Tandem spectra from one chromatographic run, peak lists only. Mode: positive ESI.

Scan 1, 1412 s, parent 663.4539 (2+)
MZ|int
57.0629|0.03
57.0699|0.07
66.3086|0.03
66.8939|0.03
83.0853|0.03
86.0510|0.04
87.5417|0.04
100.1118|0.41
117.1383|0.10
168.9200|0.04
232.1328|0.04
268.4617|0.04
311.0371|0.04
327.0753|0.05
364.3550|0.18
370.7742|0.04
381.3825|0.72
383.1393|0.16
383.3997|0.04
439.2021|0.46
484.0933|0.05
495.2654|1.00
551.3277|0.45
607.3895|0.09
645.6263|0.29

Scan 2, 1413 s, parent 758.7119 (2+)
MZ|int
53.8504|0.03
54.0804|0.03
57.3048|0.03
58.0652|0.08
72.4876|0.03
73.2325|0.04
74.0964|1.00
91.9911|0.05
93.0222|0.04
105.0697|0.40
117.0696|0.07
122.0965|0.04
131.0857|0.10
169.8425|0.04
218.1529|0.04
316.6118|0.04
355.2967|0.07
384.3256|0.65
386.3406|0.11
401.3515|0.29
403.3636|0.05
412.3570|0.09
414.3721|0.78
426.1449|0.04
431.3981|0.19
675.1227|0.04
695.6325|0.05

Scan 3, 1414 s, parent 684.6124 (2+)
MZ|int
95.0853|0.07
100.1119|0.34
101.1153|0.19
105.0697|0.50
106.0731|0.10
117.0698|0.27
122.0958|0.06
131.0853|0.33
132.0889|0.07
145.1007|0.11
214.6951|0.05
300.2336|0.05
355.2994|0.10
356.3012|0.11
365.3603|0.09
366.3619|0.13
381.3814|0.09
382.3862|0.38
383.3885|0.36
384.3249|0.82
384.3920|0.18
385.3289|1.00
386.3402|0.17
387.3441|0.05
401.3505|0.24
402.3556|0.33
646.6309|0.08
648.6382|0.48

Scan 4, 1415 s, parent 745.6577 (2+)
MZ|int
60.0555|0.06
60.0809|0.10
95.0855|0.05
103.1416|0.04
105.0698|0.40
106.0731|0.07
117.0696|0.14
122.0960|0.06
131.0854|0.15
145.1008|0.05
187.1477|0.04
308.4438|0.04
355.2993|0.12
367.2979|0.06
382.3103|0.04
384.3253|1.00
385.3291|0.38
386.3416|0.42
387.3448|0.43
399.3349|0.05
401.3524|0.60
402.3546|0.19
403.3669|0.09
404.3715|0.10
483.1175|0.04
665.5952|0.15
668.6079|0.07
669.3326|0.05

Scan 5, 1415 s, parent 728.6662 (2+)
MZ|int
52.2498|0.03
60.5807|0.02
96.5172|0.03
105.0696|0.39
117.0696|0.16
122.0960|0.04
131.0854|0.12
145.1010|0.08
171.1178|0.03
199.9546|0.03
236.1038|0.04
355.2999|0.16
360.7779|0.03
367.3013|0.05
382.3869|0.05
383.3907|0.03
384.3255|1.00
386.3412|0.29
401.3521|0.44
403.3672|0.04
647.6334|0.05
665.5911|0.08

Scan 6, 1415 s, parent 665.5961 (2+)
MZ|int
55.0544|0.03
63.7400|0.01
69.0699|0.01
71.0851|0.01
81.0698|0.01
83.0852|0.05
88.9725|0.01
97.1010|0.02
100.1119|1.00
105.0697|0.02
109.1005|0.02
117.0699|0.02
117.1384|0.22
126.0902|0.01
131.0857|0.01
267.2701|0.01
364.3563|0.22
366.3721|0.23
381.3831|0.93
383.3986|0.98
384.3253|0.04
423.9565|0.01
448.1830|0.01
498.1687|0.01
498.7618|0.01
629.6387|0.01
647.6434|0.61
682.3307|0.01

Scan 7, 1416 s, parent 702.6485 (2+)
MZ|int
81.0697|0.03
91.0545|0.03
105.0698|0.43
106.0730|0.06
117.0697|0.20
118.0730|0.07
122.0962|0.05
131.0854|0.26
132.0890|0.08
143.0854|0.04
145.1011|0.09
146.1045|0.03
159.1165|0.04
173.1320|0.04
187.1482|0.04
201.1629|0.04
202.1670|0.03
355.2993|0.11
356.3022|0.15
358.3091|0.18
367.2988|0.04
368.3023|0.05
375.3362|0.05
384.3253|0.85
385.3289|1.00
401.3521|0.31
402.3551|0.46
666.6016|0.12

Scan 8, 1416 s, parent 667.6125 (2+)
MZ|int
83.0854|0.06
91.9918|0.04
100.1119|0.55
101.1153|0.15
105.0697|0.90
117.0696|0.17
117.1386|0.11
122.0964|0.07
131.0854|0.17
145.1006|0.06
159.1166|0.04
286.7198|0.04
355.2994|0.08
357.0466|0.04
364.3604|0.04
365.3589|0.11
366.3653|0.11
367.3743|0.11
368.3817|0.07
381.3839|0.14
382.3872|0.35
383.3924|0.41
384.3263|0.44
384.4014|0.39
385.4054|0.27
386.3411|1.00
401.3506|0.05
649.6506|0.50

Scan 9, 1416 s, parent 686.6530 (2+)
MZ|int
81.0699|0.02
83.0853|0.02
105.0697|0.77
106.0731|0.14
117.0697|0.12
118.0731|0.02
122.0962|0.10
123.0995|0.02
131.0854|0.15
132.0886|0.04
145.1012|0.05
146.1039|0.02
159.1161|0.02
173.1322|0.02
355.2982|0.04
356.3017|0.07
358.3078|0.03
367.2990|0.02
368.3000|0.02
384.3253|0.33
385.3286|0.50
386.3409|0.87
387.3442|1.00
401.3534|0.10
402.3553|0.16
403.3668|0.12
404.3716|0.15
668.6159|0.04

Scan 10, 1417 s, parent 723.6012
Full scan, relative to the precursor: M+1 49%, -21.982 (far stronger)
MZ|int
50.9837|0.01
59.0493|0.03
59.0604|0.03
67.9658|0.02
129.9171|0.02
351.0985|0.02
391.9616|0.02
459.9855|0.02
626.5678|0.02
697.9739|0.02
723.5998|1.00

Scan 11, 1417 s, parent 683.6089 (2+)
MZ|int
83.0854|0.05
95.0855|0.03
100.1119|0.60
101.1153|0.19
105.0697|0.35
117.0697|0.17
117.1383|0.11
118.1418|0.04
122.0963|0.03
131.0855|0.22
143.0851|0.04
145.1007|0.09
173.1319|0.04
187.1477|0.03
201.1637|0.04
215.1787|0.04
355.2992|0.13
364.3553|0.11
365.3599|0.22
366.3642|0.12
367.2990|0.05
381.3830|0.40
382.3863|0.89
383.3893|0.61
384.3251|1.00
386.3405|0.06
401.3511|0.31
647.6348|0.90

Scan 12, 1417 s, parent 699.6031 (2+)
MZ|int
69.0699|0.06
73.9545|0.05
88.9245|0.05
95.0856|0.07
105.0004|0.06
105.0698|0.77
117.0696|0.15
122.0961|0.20
131.0854|0.19
145.1008|0.10
155.0844|0.06
161.2516|0.06
201.1631|0.07
214.7510|0.08
289.6643|0.06
355.2983|0.16
356.0339|0.06
365.2825|0.07
382.3094|0.35
384.3248|1.00
399.3360|0.39
400.3574|0.22
401.3513|0.38
417.3452|0.21
434.2171|0.06
663.5766|0.13
681.5978|0.10
719.3844|0.06

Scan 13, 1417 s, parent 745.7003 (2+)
MZ|int
59.0491|0.04
60.0558|0.06
60.0808|0.11
87.8852|0.03
95.0853|0.04
105.0697|0.54
106.0734|0.06
117.0696|0.12
122.0961|0.07
131.0855|0.19
145.1010|0.07
159.1162|0.05
173.7116|0.03
253.9909|0.04
327.1380|0.03
355.2983|0.12
356.3043|0.06
367.2982|0.10
384.3252|1.00
385.3296|0.31
386.3407|0.34
387.3445|0.48
401.3520|0.56
402.3542|0.14
403.3655|0.06
404.3683|0.14
665.5955|0.15
668.6246|0.06

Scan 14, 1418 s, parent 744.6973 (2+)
MZ|int
59.0605|0.08
60.0557|0.07
60.0809|0.13
81.0698|0.02
88.7278|0.02
95.0856|0.03
105.0697|0.48
117.0697|0.08
122.0961|0.07
131.0856|0.13
143.0847|0.02
145.1007|0.03
159.1173|0.02
169.1009|0.03
184.7113|0.02
187.1468|0.02
238.9501|0.02
355.2990|0.08
367.2991|0.03
382.3090|0.04
384.3253|0.75
386.3409|1.00
399.3362|0.06
400.3589|0.05
401.3522|0.28
403.3687|0.20
417.3439|0.04
667.6104|0.08

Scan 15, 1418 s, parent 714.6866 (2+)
MZ|int
58.0652|0.02
91.9916|0.03
95.0850|0.02
102.4271|0.02
105.0697|0.49
106.0729|0.03
117.0696|0.03
122.0961|0.06
131.0853|0.05
145.1003|0.02
271.7007|0.02
294.2757|0.02
354.5106|0.02
355.2976|0.02
358.3081|0.02
384.3249|0.10
385.3282|0.10
386.3409|1.00
387.3430|0.03
401.3503|0.04
402.3540|0.02
403.3667|0.17
414.3709|0.11
415.3760|0.14
431.3952|0.02
472.2099|0.02
484.7581|0.02
732.5792|0.02

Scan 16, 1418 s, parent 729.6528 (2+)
MZ|int
91.9985|0.07
95.0856|0.04
105.0698|0.59
109.1009|0.04
117.0696|0.26
122.0961|0.07
131.0854|0.28
145.1010|0.15
159.1165|0.05
173.1322|0.08
201.1637|0.06
355.3002|0.16
367.2967|0.05
383.3300|0.08
384.3253|1.00
385.3299|0.28
386.3400|0.28
387.3427|0.08
395.3313|0.05
401.3519|0.40
402.3541|0.13
403.3673|0.06
412.3568|0.66
429.3836|0.28
660.4407|0.04
693.6204|0.11
712.1091|0.04
742.1677|0.04

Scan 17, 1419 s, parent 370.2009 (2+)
MZ|int
58.0655|0.01
63.2258|0.01
70.0652|0.03
83.9023|0.01
84.0807|0.08
86.0599|0.04
91.9918|0.02
99.3839|0.01
107.0487|0.03
110.0602|0.02
110.0961|0.02
120.7024|0.01
121.1350|0.01
128.0711|0.02
131.0487|0.01
133.0645|0.03
134.1256|0.02
149.6214|0.02
192.7446|0.01
198.1845|0.03
199.1888|0.05
222.1138|0.02
324.3248|0.02
325.3265|0.07
328.1535|0.10
352.1886|0.04
356.4099|0.02
370.2006|1.00

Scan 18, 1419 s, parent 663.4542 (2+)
MZ|int
50.6108|0.03
51.9567|0.03
53.9677|0.04
54.6422|0.03
57.0700|0.10
60.9071|0.03
68.1898|0.04
98.6852|0.05
100.1118|0.34
117.1388|0.10
121.0695|0.04
133.1674|0.04
142.5101|0.05
327.0779|0.06
364.3547|0.16
381.3831|0.68
383.1395|0.23
408.7378|0.04
429.9005|0.04
439.2026|0.62
495.2654|1.00
551.3286|0.39
607.3812|0.12
645.6307|0.24

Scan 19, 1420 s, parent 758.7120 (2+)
MZ|int
54.2786|0.03
58.0653|0.09
61.3427|0.04
63.2811|0.03
74.0963|1.00
105.0698|0.41
117.0696|0.12
122.0957|0.04
130.2922|0.04
131.0851|0.13
140.9113|0.04
145.1011|0.05
176.8447|0.04
228.8642|0.04
355.2984|0.08
356.2134|0.05
384.3249|0.62
386.3414|0.16
401.3523|0.48
412.3544|0.06
414.3726|0.74
431.3982|0.17
444.6207|0.04

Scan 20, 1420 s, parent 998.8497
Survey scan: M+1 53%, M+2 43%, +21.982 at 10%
MZ|int
95.0854|0.76
97.1010|0.73
109.1008|0.64
121.1013|0.62
168.8602|0.39
339.2866|0.78
401.3509|0.57
405.8983|0.49
505.1472|0.53
603.5312|1.00
626.0331|0.48
762.8553|0.56
767.4554|0.50

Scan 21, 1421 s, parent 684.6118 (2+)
MZ|int
100.1120|0.38
101.1152|0.15
105.0697|0.58
106.0730|0.11
117.0698|0.27
117.1387|0.05
122.0965|0.06
131.0854|0.40
132.0885|0.06
143.0856|0.05
145.1011|0.13
177.0160|0.05
355.2989|0.15
356.3024|0.10
365.3607|0.11
366.3616|0.12
367.2982|0.08
368.3011|0.05
381.3839|0.15
382.3872|0.42
383.3898|0.48
384.3256|0.66
384.3903|0.20
385.3287|1.00
386.3409|0.15
401.3513|0.22
402.3565|0.33
648.6388|0.53

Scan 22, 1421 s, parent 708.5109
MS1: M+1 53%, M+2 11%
MZ|int
59.0492|0.08
81.9030|0.05
97.0798|0.07
227.2599|0.05
251.3121|0.06
272.1453|0.05
272.8918|0.07
316.0208|0.06
383.1396|0.12
439.2023|0.33
495.2649|1.00
551.3281|0.52
607.3902|0.41
663.4568|0.08

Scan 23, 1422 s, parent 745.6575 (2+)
MZ|int
59.0492|0.04
60.0557|0.05
60.0808|0.09
91.9977|0.05
105.0698|0.39
106.0732|0.05
117.0695|0.09
122.0964|0.07
131.0855|0.09
145.1008|0.07
187.1464|0.04
336.9887|0.04
355.2998|0.10
356.3022|0.09
367.2982|0.04
383.3146|0.05
384.3254|1.00
385.3286|0.27
386.3415|0.36
387.3449|0.44
401.3528|0.54
402.3553|0.10
403.3656|0.07
404.3709|0.08
610.4728|0.04
641.5910|0.04
665.5952|0.12
668.6130|0.07

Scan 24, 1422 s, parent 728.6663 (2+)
MZ|int
91.5815|0.04
91.9919|0.06
95.0854|0.04
105.0700|0.39
117.0696|0.12
131.0856|0.16
134.5438|0.04
145.1015|0.05
175.5298|0.04
206.9802|0.04
215.3400|0.04
255.2115|0.03
272.5585|0.04
272.7042|0.04
314.5969|0.04
355.2990|0.13
367.2997|0.09
382.3875|0.06
384.2758|0.07
384.3251|1.00
386.3414|0.26
401.3526|0.48
403.3643|0.08
613.8145|0.04
629.1816|0.04
647.6334|0.06
665.5912|0.10
736.5093|0.05

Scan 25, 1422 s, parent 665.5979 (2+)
MZ|int
55.0544|0.03
57.0698|0.02
60.2038|0.01
71.0854|0.01
83.0852|0.06
88.7078|0.01
95.0860|0.02
100.1119|1.00
105.0697|0.02
117.1384|0.19
152.3273|0.01
163.6148|0.01
231.8546|0.01
281.9522|0.01
285.2560|0.02
294.2806|0.01
352.4256|0.01
364.3567|0.23
366.3723|0.21
381.3832|0.93
383.3988|0.93
384.3250|0.04
475.7627|0.01
476.7228|0.01
483.5941|0.02
507.1051|0.02
647.6436|0.63

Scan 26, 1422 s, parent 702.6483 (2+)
MZ|int
105.0697|0.36
106.0731|0.07
117.0696|0.22
118.0732|0.05
122.0963|0.06
131.0853|0.27
132.0887|0.07
143.0859|0.03
145.1011|0.09
146.1047|0.03
159.1166|0.04
173.1324|0.04
187.1480|0.04
188.1514|0.03
201.1635|0.04
286.2168|0.03
355.2986|0.13
356.3020|0.14
358.3094|0.17
367.2981|0.05
368.3003|0.06
375.3362|0.04
384.3252|0.86
385.3287|1.00
401.3519|0.43
402.3554|0.50
639.5817|0.03
666.6010|0.14

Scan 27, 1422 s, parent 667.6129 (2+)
MZ|int
83.0853|0.05
95.0851|0.03
100.1119|0.63
101.1154|0.16
105.0698|0.90
109.1010|0.04
117.0696|0.12
117.1386|0.16
122.0961|0.09
131.0852|0.21
145.1011|0.05
355.2992|0.05
365.3588|0.10
366.3634|0.05
367.3737|0.12
368.3767|0.06
381.3823|0.14
382.3862|0.43
383.3920|0.33
384.3267|0.43
384.4011|0.38
385.4040|0.25
386.3410|1.00
401.3512|0.06
403.3673|0.05
474.6278|0.04
505.2087|0.04
649.6494|0.51

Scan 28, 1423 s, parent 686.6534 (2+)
MZ|int
81.0697|0.02
97.1011|0.02
105.0698|0.78
106.0730|0.14
109.1010|0.02
117.0696|0.12
118.0728|0.03
122.0963|0.09
131.0853|0.14
132.0888|0.05
143.0851|0.02
145.1008|0.05
146.1042|0.02
159.1160|0.02
187.1478|0.03
355.2964|0.06
356.3032|0.06
358.3093|0.03
368.3011|0.03
384.3250|0.33
385.3286|0.52
386.3410|0.80
387.3442|1.00
401.3520|0.09
402.3552|0.17
403.3687|0.13
404.3713|0.12
668.6147|0.03

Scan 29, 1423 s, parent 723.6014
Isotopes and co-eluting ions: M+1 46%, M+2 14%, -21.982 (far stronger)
MZ|int
59.0494|0.03
59.0604|0.02
91.9973|0.02
111.9601|0.02
119.8481|0.02
120.9977|0.02
131.1401|0.02
341.0760|0.02
663.4340|0.02
723.5989|1.00

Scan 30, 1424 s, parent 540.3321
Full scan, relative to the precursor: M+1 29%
MZ|int
54.0839|0.47
133.0646|1.00
158.0914|0.64
231.2089|0.61
359.2438|0.73
397.0842|0.72
457.3918|0.64
480.3128|0.70
505.7650|0.69

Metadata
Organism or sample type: Homo sapiens
Acquired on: Thermo Q Exactive Orbitrap
Material: lung cancer cells
Method: reversed phase C30, positive mode
Treatment: 13C3 serine tracer
Genotype: wild type
Time: 24 hours
Strain: A549
Title: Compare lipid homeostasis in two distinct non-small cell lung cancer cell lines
